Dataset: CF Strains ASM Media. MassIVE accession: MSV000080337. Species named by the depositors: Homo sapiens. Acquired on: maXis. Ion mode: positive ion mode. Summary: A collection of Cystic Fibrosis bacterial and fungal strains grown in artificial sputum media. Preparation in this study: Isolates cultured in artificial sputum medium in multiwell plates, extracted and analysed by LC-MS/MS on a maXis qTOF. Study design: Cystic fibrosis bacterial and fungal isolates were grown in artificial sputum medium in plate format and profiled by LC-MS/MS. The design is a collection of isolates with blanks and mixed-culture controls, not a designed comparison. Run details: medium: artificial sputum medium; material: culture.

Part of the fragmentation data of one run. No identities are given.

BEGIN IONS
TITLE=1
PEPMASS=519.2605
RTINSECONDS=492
519.263 999
304.300 100
429.285 99
266.105 97
142.969 96
140.066 95
143.090 93
333.312 91
457.251 88
121.098 84
END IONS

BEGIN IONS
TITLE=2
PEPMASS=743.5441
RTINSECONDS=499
413.268 999
414.270 427
340.315 261
247.070 212
268.177 210
741.546 204
497.290 181
301.133 171
365.254 171
353.258 166
END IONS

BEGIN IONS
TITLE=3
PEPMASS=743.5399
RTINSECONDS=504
413.265 999
414.269 356
353.263 130
416.291 93
603.510 83
340.316 79
413.214 78
415.274 69
686.443 56
290.205 55
END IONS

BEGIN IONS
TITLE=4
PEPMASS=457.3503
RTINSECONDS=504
457.351 999
168.080 290
189.032 231
95.104 167
382.352 155
438.326 148
396.336 144
412.289 144
196.124 142
86.057 140
END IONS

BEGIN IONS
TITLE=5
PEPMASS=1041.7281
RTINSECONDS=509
685.434 999
686.438 409
568.448 323
569.467 151
688.446 139
376.315 116
687.441 106
685.647 103
344.820 100
379.285 94
END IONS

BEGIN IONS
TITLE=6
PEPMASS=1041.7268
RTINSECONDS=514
685.434 999
686.439 380
687.451 217
379.278 137
325.213 45
410.239 45
568.449 45
557.221 41
651.972 40
661.549 36
END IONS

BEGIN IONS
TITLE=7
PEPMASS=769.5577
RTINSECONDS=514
413.266 999
409.294 271
414.270 246
410.299 198
379.279 134
415.277 87
443.268 77
301.142 76
416.271 73
380.278 69
END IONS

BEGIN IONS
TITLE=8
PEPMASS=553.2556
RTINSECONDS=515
553.258 999
419.182 241
551.430 161
497.278 144
351.321 133
191.145 130
168.984 128
337.203 119
191.112 117
97.066 115
END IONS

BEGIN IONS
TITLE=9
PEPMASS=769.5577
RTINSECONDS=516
413.264 999
409.290 317
414.269 238
415.275 145
379.289 134
410.294 101
377.319 90
239.148 85
252.277 82
93.075 77
END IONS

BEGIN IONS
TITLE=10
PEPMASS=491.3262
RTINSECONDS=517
227.081 999
212.060 567
213.067 353
307.114 310
251.046 222
280.195 176
120.096 174
189.062 172
361.185 165
229.081 150
END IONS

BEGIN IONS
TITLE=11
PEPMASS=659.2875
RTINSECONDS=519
659.286 999
551.326 172
607.400 166
495.265 129
582.246 68
583.250 66
391.159 57
552.336 46
640.334 45
297.202 42
END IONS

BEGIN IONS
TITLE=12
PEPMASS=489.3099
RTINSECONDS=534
489.310 999
323.085 280
267.024 207
379.151 153
268.024 76
346.268 73
380.153 70
307.106 66
267.075 59
323.367 58
END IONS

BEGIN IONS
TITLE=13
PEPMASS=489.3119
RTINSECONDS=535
489.314 999
267.022 348
323.087 318
379.146 301
213.066 78
324.097 74
380.197 62
229.069 54
487.373 44
363.172 39
END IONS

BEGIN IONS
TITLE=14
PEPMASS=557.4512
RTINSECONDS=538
301.212 999
302.217 212
517.322 90
459.196 89
513.248 87
514.264 80
401.133 69
303.223 68
269.123 67
397.365 64
END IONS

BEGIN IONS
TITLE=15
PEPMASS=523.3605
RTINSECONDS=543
523.361 999
313.276 445
211.094 401
212.096 148
314.274 134
264.270 129
102.072 126
257.261 126
521.336 115
209.077 114
END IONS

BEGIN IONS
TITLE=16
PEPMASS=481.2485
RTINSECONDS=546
481.250 999
84.079 205
142.031 195
326.286 166
441.309 166
468.111 166
221.118 164
367.220 164
167.121 161
223.127 161
END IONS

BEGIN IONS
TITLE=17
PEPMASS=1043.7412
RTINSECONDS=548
685.434 999
686.438 514
687.439 139
381.295 59
726.432 37
582.470 37
193.088 32
492.378 30
687.332 30
784.453 28
END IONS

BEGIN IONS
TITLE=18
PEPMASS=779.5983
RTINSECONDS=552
421.294 999
422.298 272
381.301 250
385.228 110
423.297 87
693.988 57
424.314 55
403.221 54
421.349 51
696.002 50
END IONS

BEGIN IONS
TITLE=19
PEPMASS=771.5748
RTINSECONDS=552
413.265 999
414.270 408
301.144 143
413.332 116
133.089 115
204.087 115
187.075 107
265.274 91
372.325 91
387.198 88
END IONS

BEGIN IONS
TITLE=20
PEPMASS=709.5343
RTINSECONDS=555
340.320 999
709.529 310
123.114 235
353.307 229
429.346 169
209.122 153
184.080 147
125.001 139
220.179 139
213.157 137
END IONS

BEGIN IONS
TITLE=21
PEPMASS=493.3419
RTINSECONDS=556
227.081 999
212.060 416
228.079 296
417.215 265
418.229 184
396.388 141
171.133 129
317.220 127
195.134 124
307.105 119
END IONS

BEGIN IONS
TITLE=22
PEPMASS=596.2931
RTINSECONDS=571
596.294 999
311.308 113
310.312 83
579.321 78
227.126 72
497.284 64
147.117 52
260.165 51
269.083 51
173.123 50
END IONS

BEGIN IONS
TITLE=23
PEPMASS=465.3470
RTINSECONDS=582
377.296 999
405.291 843
423.304 355
378.295 279
465.352 256
379.289 190
463.355 167
424.317 165
163.159 128
182.081 122
END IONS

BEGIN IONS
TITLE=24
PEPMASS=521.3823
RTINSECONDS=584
521.380 999
265.140 496
209.115 432
264.270 288
313.274 277
519.405 210
367.218 160
185.076 157
434.419 157
421.348 155
END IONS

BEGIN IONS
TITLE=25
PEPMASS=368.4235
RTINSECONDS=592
368.427 999
125.997 222
366.317 197
88.077 165
140.015 159
182.062 155
168.045 144
292.291 140
129.051 129
95.974 127
END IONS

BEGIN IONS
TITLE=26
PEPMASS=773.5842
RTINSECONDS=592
773.587 999
219.175 374
89.060 239
184.075 233
314.214 230
264.095 142
401.264 142
97.066 140
513.345 139
120.096 133
END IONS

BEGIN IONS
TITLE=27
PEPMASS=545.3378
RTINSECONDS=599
363.171 999
307.113 702
419.231 372
375.177 315
543.543 281
123.119 257
364.180 251
543.444 245
431.229 233
175.153 227
END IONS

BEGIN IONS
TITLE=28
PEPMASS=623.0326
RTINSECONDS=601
623.032 999
540.006 844
477.990 372
558.017 303
415.972 211
457.978 191
475.991 172
393.971 164
413.980 164
541.005 162
END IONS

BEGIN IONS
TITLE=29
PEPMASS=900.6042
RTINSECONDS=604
900.602 999
261.176 87
523.370 76
273.201 73
283.857 70
157.124 69
311.258 69
115.068 68
133.061 68
259.165 67
END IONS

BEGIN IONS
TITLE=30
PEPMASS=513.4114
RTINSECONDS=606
513.413 999
101.086 210
288.207 188
457.291 173
225.118 166
453.352 162
349.371 160
119.083 151
402.237 144
256.125 137
END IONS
